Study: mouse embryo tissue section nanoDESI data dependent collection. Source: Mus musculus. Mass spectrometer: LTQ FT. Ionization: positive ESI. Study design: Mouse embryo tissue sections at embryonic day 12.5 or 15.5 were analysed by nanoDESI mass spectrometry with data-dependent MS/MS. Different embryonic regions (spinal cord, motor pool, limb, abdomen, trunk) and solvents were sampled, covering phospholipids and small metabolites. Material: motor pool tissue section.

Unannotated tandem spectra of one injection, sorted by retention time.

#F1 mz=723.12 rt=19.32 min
(270.9961) 28
(331.4059) 27
(334.0798) 43
(374.8871) 35
(412.4608) 27
(422.7703) 37
(453.5222) 27
(473.3119) 25
(487.1638) 29
(499.7022) 26
(556.2861) 27
(597.2346) 28
(606.3130) 33
(620.1987) 25
(661.1193) 25
(677.4801) 100
(694.7314) 31
(695.4447) 28

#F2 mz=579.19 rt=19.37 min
(217.2124) 16
(261.1131) 100
(312.1948) 2
(330.1387) 24
(342.2701) 51
(387.3233) 2
(409.4039) 2
(451.2342) 39
(455.1726) 10
(466.3602) 4
(519.5935) 3
(520.3895) 4
(534.3448) 72
(546.3094) 3
(547.3111) 7
(551.4612) 3
(555.4501) 3
(561.7617) 5

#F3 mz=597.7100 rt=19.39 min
(277.1888) 11
(278.9694) 5
(329.2317) 6
(358.3718) 5
(376.0692) 6
(378.2133) 5
(384.2419) 5
(395.2751) 6
(408.0053) 37
(435.3036) 10
(534.0419) 54
(535.1927) 15
(551.5020) 7
(561.9482) 6
(579.1901) 11
(580.0069) 100
(581.3339) 8
(583.1060) 6

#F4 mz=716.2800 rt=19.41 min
(428.4790) 88
(430.3529) 77
(433.4823) 26
(446.4071) 60
(486.4360) 26
(548.3607) 42
(573.4661) 28
(586.4321) 100
(615.3970) 39
(645.2886) 56
(658.6964) 28
(662.5427) 41
(669.3521) 62
(670.9941) 84
(687.3440) 32
(689.4208) 51
(690.3718) 26
(699.5602) 39

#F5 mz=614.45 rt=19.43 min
(266.8986) 15
(268.0999) 13
(304.9275) 11
(333.2160) 15
(356.1944) 13
(357.3012) 100
(358.1095) 34
(359.2323) 10
(375.1077) 10
(432.3492) 12
(467.0847) 19
(481.1040) 9
(517.6586) 15
(568.2819) 18
(569.2550) 9
(585.2822) 18
(586.2581) 22
(587.0599) 24

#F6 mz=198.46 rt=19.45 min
(84.9818) 7
(95.0129) 8
(97.9501) 5
(99.0584) 6
(100.1339) 6
(111.0437) 25
(116.0170) 11
(125.1193) 9
(135.1413) 8
(136.9584) 10
(142.9255) 10
(153.1711) 12
(157.1105) 6
(163.1949) 29
(170.9504) 15
(172.2055) 6
(180.1445) 21
(181.1726) 100

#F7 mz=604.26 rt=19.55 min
(305.1788) 16
(306.2104) 14
(321.2842) 22
(384.1403) 7
(431.3308) 14
(478.2276) 11
(483.1692) 12
(485.3413) 16
(499.3346) 39
(500.4644) 9
(529.2451) 79
(530.4184) 26
(531.2505) 38
(545.3932) 8
(574.3786) 10
(575.3500) 100
(576.3277) 24
(586.4614) 8

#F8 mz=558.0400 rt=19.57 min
(287.1375) 6
(320.2094) 27
(321.2449) 5
(333.2844) 6
(387.2853) 100
(388.3013) 4
(429.2426) 7
(433.3214) 20
(484.2621) 6
(486.3729) 11
(502.2974) 5
(512.3083) 30
(513.2693) 4
(528.2446) 13
(529.2797) 13
(530.3120) 90
(531.3754) 8
(540.2902) 7

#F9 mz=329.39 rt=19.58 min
(147.8963) 100
(196.8668) 24
(205.0019) 64
(253.0936) 52
(254.2581) 37
(255.2671) 57
(266.2263) 38
(268.3315) 36
(269.2569) 36
(272.0589) 27
(272.9701) 87
(282.2452) 25
(284.2040) 57
(286.0226) 35
(296.1870) 76
(297.1937) 94
(310.1623) 44
(311.0941) 26

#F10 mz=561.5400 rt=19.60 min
(188.1302) 49
(279.1628) 56
(291.2772) 49
(327.3455) 48
(387.3877) 38
(421.1266) 48
(468.2598) 52
(469.7133) 42
(470.3600) 62
(486.2563) 61
(501.3699) 96
(514.3187) 64
(516.4185) 51
(517.8810) 67
(525.4929) 100
(527.7083) 41
(532.2131) 93
(543.5596) 58

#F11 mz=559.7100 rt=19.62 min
(248.2108) 3
(287.1780) 5
(320.2528) 23
(321.2366) 7
(333.2703) 7
(387.2613) 76
(388.3464) 9
(433.3267) 18
(440.1956) 4
(466.3156) 3
(484.2644) 9
(486.3805) 14
(502.2348) 3
(512.2834) 31
(513.3376) 7
(530.2812) 100
(531.2471) 14
(541.3308) 3

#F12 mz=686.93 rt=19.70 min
(267.2492) 33
(268.1037) 13
(281.1530) 100
(341.0801) 31
(342.1245) 47
(355.1344) 29
(356.1336) 50
(361.2038) 32
(403.3102) 18
(428.9859) 84
(429.9232) 75
(431.1883) 79
(431.9468) 52
(549.0671) 25
(560.2676) 18
(578.7006) 43
(641.6114) 25
(658.0721) 60
